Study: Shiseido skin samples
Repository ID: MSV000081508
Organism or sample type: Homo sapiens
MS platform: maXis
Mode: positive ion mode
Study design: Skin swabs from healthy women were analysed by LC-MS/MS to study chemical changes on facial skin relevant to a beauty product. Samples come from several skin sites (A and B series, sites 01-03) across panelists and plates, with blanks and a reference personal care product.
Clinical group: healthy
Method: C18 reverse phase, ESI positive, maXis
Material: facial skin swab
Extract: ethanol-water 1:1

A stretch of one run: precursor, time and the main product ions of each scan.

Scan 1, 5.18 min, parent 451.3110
strong (>30%): 268.260 269.268
medium (5-30%): 103.076 107.054 211.199 268.198 287.147 365.963 404.110 404.165 406.919 413.013 427.026 431.877

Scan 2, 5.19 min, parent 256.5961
strong (>30%): 169.052 236.085 245.096 254.099
medium (5-30%): 107.083 116.982 119.083 140.034 156.039 214.914 227.082 233.045 239.154 246.105

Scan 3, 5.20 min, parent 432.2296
strong (>30%): 119.084 281.137 415.207
medium (5-30%): 103.053 111.042 117.998 120.093 135.083 143.008 155.918 322.665 368.859 396.217 397.202

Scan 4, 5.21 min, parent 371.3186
strong (>30%): 268.263
medium (5-30%): 269.266

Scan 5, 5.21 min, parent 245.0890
strong (>30%): 83.084 135.085 205.145 235.191
medium (5-30%): 140.070 214.138

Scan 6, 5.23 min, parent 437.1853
strong (>30%): 133.085 161.118 235.902 247.084 248.088 320.892 337.693 341.393 352.819 382.223 389.190 406.923 413.065 435.274

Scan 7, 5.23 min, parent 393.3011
strong (>30%): 168.040 191.049 268.257 275.157 290.243 300.844 331.212 335.298 336.311 345.829 350.909 357.206 361.348 374.226

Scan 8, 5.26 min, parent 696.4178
strong (>30%): 103.080 145.124 417.822 425.148 425.327 466.767 493.493 503.851 557.495 608.743 622.700 683.868 693.949 694.452

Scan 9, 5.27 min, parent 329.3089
strong (>30%): 268.263
medium (5-30%): 269.265

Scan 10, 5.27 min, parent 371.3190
strong (>30%): 268.260 269.265
medium (5-30%): 371.324
weak (<5%): 91.055 95.078 109.101 123.122 270.266 319.222

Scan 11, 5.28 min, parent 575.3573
strong (>30%): 89.061 103.074 117.088 147.102 161.116 162.116 177.114 260.159 267.174 392.829 573.317
medium (5-30%): 172.111 231.157 487.308

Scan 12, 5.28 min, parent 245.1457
strong (>30%): 99.985 193.938 194.138 202.034 209.928 224.072 226.177
medium (5-30%): 230.133

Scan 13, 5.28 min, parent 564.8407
strong (>30%): 103.073 564.849
medium (5-30%): 133.085 221.133 332.389 339.048 410.314 419.839 450.750 458.089 465.252 561.841 562.350 562.883

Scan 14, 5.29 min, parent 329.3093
strong (>30%): 268.263
medium (5-30%): 269.266
weak (<5%): 270.267 312.158

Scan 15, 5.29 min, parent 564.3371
strong (>30%): 103.076 117.093 133.085 147.105 205.147 206.150 260.166 347.204 405.227 450.815 487.801 498.815 535.958 561.340

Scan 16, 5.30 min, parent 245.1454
strong (>30%): 83.049 113.057 182.935 233.066

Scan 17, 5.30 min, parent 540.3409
strong (>30%): 85.065 89.058 103.076 117.089 147.101 161.120 216.137 507.502
medium (5-30%): 104.078 133.088 205.142 299.183 441.781 498.485

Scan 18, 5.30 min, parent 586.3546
strong (>30%): 586.359
medium (5-30%): 89.059 103.075 131.106 133.087 177.107 205.149 275.161 299.896 317.134 566.790 583.872 584.347 584.387

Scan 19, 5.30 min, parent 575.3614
strong (>30%): 94.072 103.075 117.090 175.131 177.110 505.308 514.910 517.547 554.499
medium (5-30%): 161.114 245.155 321.121 323.230 566.403

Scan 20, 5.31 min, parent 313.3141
strong (>30%): 268.263 269.271
medium (5-30%): 175.996 219.058 246.857 255.087 260.210 261.083 277.223 283.185 292.133 293.158 300.120 309.903

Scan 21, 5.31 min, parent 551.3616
strong (>30%): 89.057 103.077 147.099 189.108 281.117 339.783 355.831 361.871 400.859 403.127 432.818 494.799 522.986 526.985

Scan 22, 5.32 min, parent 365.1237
strong (>30%): 275.152 347.119 365.129
medium (5-30%): 147.107 202.107 241.160 257.138 257.171 260.081 269.054 276.156 293.159 348.128 353.159

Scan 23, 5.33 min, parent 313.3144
strong (>30%): 268.262 313.318
medium (5-30%): 86.100 95.084 171.102 211.202 221.103 248.939 269.264 275.906 278.873 299.892 311.221 311.248

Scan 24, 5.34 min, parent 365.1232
strong (>30%): 239.131 257.142 275.150
medium (5-30%): 196.076 244.989 252.867 257.180 276.156 278.191 293.162 294.158 336.181 347.118 363.172

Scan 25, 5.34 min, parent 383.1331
strong (>30%): 257.141 275.151 293.168 365.129 366.135
medium (5-30%): 239.130 347.121 365.235 367.135 374.135 381.100
weak (<5%): 281.888 365.263 365.327

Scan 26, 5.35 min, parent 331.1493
strong (>30%): 148.987 268.263
medium (5-30%): 167.000 187.129 226.210 230.886 241.083 257.987 269.272 275.149 312.895 320.367 329.195 329.312

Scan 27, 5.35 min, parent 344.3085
strong (>30%): 278.287 308.291 309.298 326.304
medium (5-30%): 138.060 193.134 242.249 288.261 294.171 306.275 335.162 336.973 342.268 342.371

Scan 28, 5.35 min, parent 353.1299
strong (>30%): 353.135
medium (5-30%): 103.077 175.161 228.197 248.123 266.867 319.222
weak (<5%): 208.130 231.208 232.143 308.907

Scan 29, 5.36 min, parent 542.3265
strong (>30%): 177.111 191.128 498.491 507.493 542.330
medium (5-30%): 103.074 117.090 133.083 155.097 221.136 247.075 275.147 390.957 394.211

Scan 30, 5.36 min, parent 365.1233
strong (>30%): 257.137 275.153 293.163 347.123
medium (5-30%): 155.072 239.126 258.145 277.154 282.846 294.168 314.844 336.866 357.993 363.213
